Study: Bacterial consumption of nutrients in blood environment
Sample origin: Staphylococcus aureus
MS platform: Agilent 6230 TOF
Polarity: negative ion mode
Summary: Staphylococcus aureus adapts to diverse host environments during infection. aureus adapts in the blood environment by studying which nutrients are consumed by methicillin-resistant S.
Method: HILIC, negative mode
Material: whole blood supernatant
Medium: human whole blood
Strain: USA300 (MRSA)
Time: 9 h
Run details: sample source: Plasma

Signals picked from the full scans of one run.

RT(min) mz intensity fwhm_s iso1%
2.10 567.097 6.8e3 14 -
2.10 237.064 6.1e3 9 -
2.10 806.978 5.9e3 9 -
2.12 527.914 8.8e3 11 -
2.12 1037.999 8.0e3 27 -
2.12 707.894 7.7e3 14 -
2.14 413.963 2.7e4 12 -
2.14 491.040 2.4e4 10 -
2.14 729.874 1.8e4 10 -
2.14 667.237 1.8e4 13 -
2.14 412.146 1.7e4 12 -
2.14 278.012 1.6e4 11 -
2.14 610.997 1.5e4 9 -
2.14 827.852 1.2e4 11 -
2.14 495.181 1.1e4 19 -
2.14 631.899 1.1e4 11 -
2.14 589.017 1.1e4 10 -
2.14 708.976 1.0e4 10 -
2.14 366.961 9.4e3 36 -
2.14 513.016 7.9e3 8 -
2.14 595.272 7.0e3 9 -
2.14 734.213 6.9e3 7 -
2.15 1056.951 2.7e4 55 -
2.15 765.211 1.6e4 10 -
2.15 766.270 8.4e3 6 -
2.15 509.084 7.4e3 13 -
2.15 534.211 7.2e3 9 -
2.15 513.936 7.2e3 10 -
2.17 507.120 2.4e4 11 -
2.17 391.153 1.0e4 16 -
2.17 315.991 8.8e3 5 -
2.17 590.099 6.9e3 6 -
2.17 1092.050 6.6e3 63 -
2.17 601.212 6.3e3 14 -
2.17 612.801 6.1e3 8 -
2.19 699.187 2.7e4 15 37
2.19 142.927 2.6e4 67 -
2.19 146.923 2.0e4 26 -
2.19 521.133 2.0e4 5 -
2.19 522.214 1.5e4 11 -
2.19 133.946 1.4e4 11 -
2.19 508.197 1.3e4 7 -
2.19 763.367 1.3e4 7 49
2.19 549.223 7.6e3 13 -
2.19 284.984 7.4e3 8 -
2.19 297.001 7.2e3 6 -
2.19 668.242 7.1e3 8 -
2.19 461.189 6.2e3 8 -
2.19 274.912 6.1e3 7 -
2.20 749.351 3.0e4 10 45
2.20 133.921 2.3e4 29 -
2.20 233.949 2.0e4 10 -
2.20 707.306 1.7e4 8 45
2.20 734.931 1.1e4 7 -
2.20 537.086 8.7e3 16 -
2.20 616.054 7.2e3 5 -
2.20 621.163 6.7e3 10 -
2.22 516.996 1.8e4 10 -
2.22 636.953 1.5e4 9 -
2.22 323.030 9.3e3 13 -
2.22 421.020 6.7e3 14 -
2.24 1021.639 9.3e3 11 -
2.24 538.975 8.2e3 9 -
2.24 204.980 7.8e3 5 -
2.24 517.193 7.3e3 8 -
2.24 534.198 7.0e3 6 -
2.24 421.013 6.8e3 24 -
2.25 544.034 1.9e4 7 -
2.25 494.179 1.2e4 10 -
2.25 520.201 1.1e4 15 -
2.25 642.009 9.4e3 8 -
2.25 690.213 8.8e3 10 -
2.25 612.289 7.5e3 22 -
2.25 761.964 7.0e3 8 -
2.25 859.945 5.8e3 6 -
2.25 553.871 5.8e3 12 -
2.27 223.982 1.8e4 11 -
2.27 126.002 1.6e4 9 -
2.27 717.255 7.4e3 6 -
2.27 463.231 7.0e3 5 -
2.27 593.237 6.8e3 7 -
2.27 422.161 6.5e3 10 -
2.27 669.967 5.8e3 4 -
2.29 346.999 3.2e4 8 -
2.29 667.965 2.7e4 7 -
2.29 472.012 2.2e4 7 -
2.29 542.952 1.7e4 9 -
2.29 569.989 1.3e4 6 -
2.29 264.949 1.3e4 12 -
2.29 689.944 9.8e3 6 -
2.29 450.197 9.7e3 11 -
2.29 130.942 8.9e3 5 -
2.29 885.902 8.3e3 7 -
2.29 700.906 8.2e3 5 -
2.29 79.957 7.0e3 22 -
2.29 591.962 6.6e3 5 -
2.29 792.977 6.5e3 6 -
2.29 695.005 6.3e3 4 -
2.29 765.945 6.3e3 6 -
2.29 912.942 6.0e3 4 -
2.30 564.933 2.0e4 9 -
2.30 341.942 1.9e4 12 -
2.30 591.148 1.4e4 13 -
2.30 466.957 1.3e4 7 -
2.30 436.180 1.2e4 11 -
2.30 640.928 1.1e4 9 -
2.30 787.925 1.1e4 8 -
2.30 598.276 8.6e3 14 -
2.30 684.884 8.5e3 6 -
2.30 664.908 7.9e3 9 -
2.32 439.919 3.0e4 12 -
2.32 760.887 1.5e4 10 -
2.32 1117.025 8.3e3 20 -
2.32 782.866 7.0e3 9 -
2.32 628.287 6.9e3 13 -
2.32 880.848 6.4e3 9 -
2.32 343.023 6.2e3 14 -
2.32 858.866 5.9e3 9 -
2.32 642.301 5.8e3 12 -
2.34 340.053 1.7e4 11 -
2.34 438.031 1.4e4 11 -
2.34 243.966 1.3e4 11 -
2.34 171.061 9.8e3 22 -
2.35 657.855 1.9e4 14 -
2.35 554.252 1.3e4 18 -
2.35 453.142 9.6e3 16 -
2.35 352.962 9.6e3 8 -
2.35 733.850 8.9e3 15 -
2.37 755.831 2.0e4 9 -
2.37 559.878 9.1e3 13 -
2.37 653.313 8.9e3 14 -
2.37 853.811 8.5e3 6 -
2.37 400.077 8.2e3 8 -
2.37 625.283 7.3e3 6 -
2.37 254.038 6.8e3 20 -
2.37 682.332 6.8e3 7 -
2.37 508.206 6.8e3 5 -
2.37 447.204 6.5e3 9 -
2.37 464.310 6.4e3 7 -
2.37 614.270 6.0e3 8 -
2.39 655.296 7.0e3 9 -
2.39 602.213 6.1e3 15 -
2.40 483.118 2.9e4 5 -
2.40 562.287 1.1e4 8 -
2.40 157.003 8.7e3 11 -
2.40 649.260 8.3e3 11 -
2.40 560.263 8.0e3 21 -
2.40 1037.994 7.8e3 11 -
2.40 697.313 6.8e3 8 -
2.42 583.281 6.2e3 13 -
2.44 728.793 2.7e4 14 -
2.44 526.832 1.4e4 14 -
2.44 505.170 1.2e4 8 -
2.44 266.971 1.1e4 20 -
2.44 362.959 8.1e3 20 -
2.44 849.341 8.1e3 12 -
2.44 414.876 7.4e3 21 -
2.45 264.944 1.3e4 24 -
2.45 848.751 1.2e4 14 -
2.45 669.983 1.0e4 9 -
2.45 362.967 7.8e3 6 -
2.45 455.112 7.1e3 24 -
2.45 173.993 6.8e3 29 -
2.45 509.075 6.8e3 9 -
2.45 619.826 6.4e3 8 -
2.45 744.770 5.8e3 9 -
2.47 452.048 3.2e4 11 -
2.47 512.826 2.4e4 12 -
2.47 473.116 1.9e4 44 -
2.47 503.154 1.6e4 18 -
2.47 582.282 1.5e4 14 -
2.47 160.971 1.3e4 7 -
2.47 646.792 1.3e4 14 -
2.47 504.155 8.8e3 11 -
2.47 391.146 7.6e3 10 -
2.47 572.006 7.4e3 8 -
2.47 668.794 7.2e3 8 -
2.47 567.104 6.8e3 6 -
2.47 539.089 6.6e3 12 -
2.47 627.083 6.3e3 13 -
2.47 475.199 6.2e3 22 -
2.49 489.130 2.4e4 21 -
2.49 735.336 2.2e4 13 48
2.49 721.320 1.9e4 13 44
2.49 750.776 1.8e4 14 -
2.49 568.265 1.8e4 15 -
2.49 534.252 1.5e4 10 -
2.49 535.222 1.5e4 29 -
2.49 515.165 1.4e4 46 -
2.49 502.151 1.2e4 15 -
2.49 252.995 1.0e4 12 -
2.49 279.044 1.0e4 14 -
2.49 475.112 8.9e3 25 -
2.49 494.229 8.4e3 9 -
2.49 436.280 8.1e3 10 -
2.49 532.252 7.8e3 31 -
2.49 292.064 7.5e3 7 -
2.49 432.857 7.2e3 10 -
2.49 174.945 7.2e3 36 -
2.49 549.239 7.0e3 22 -
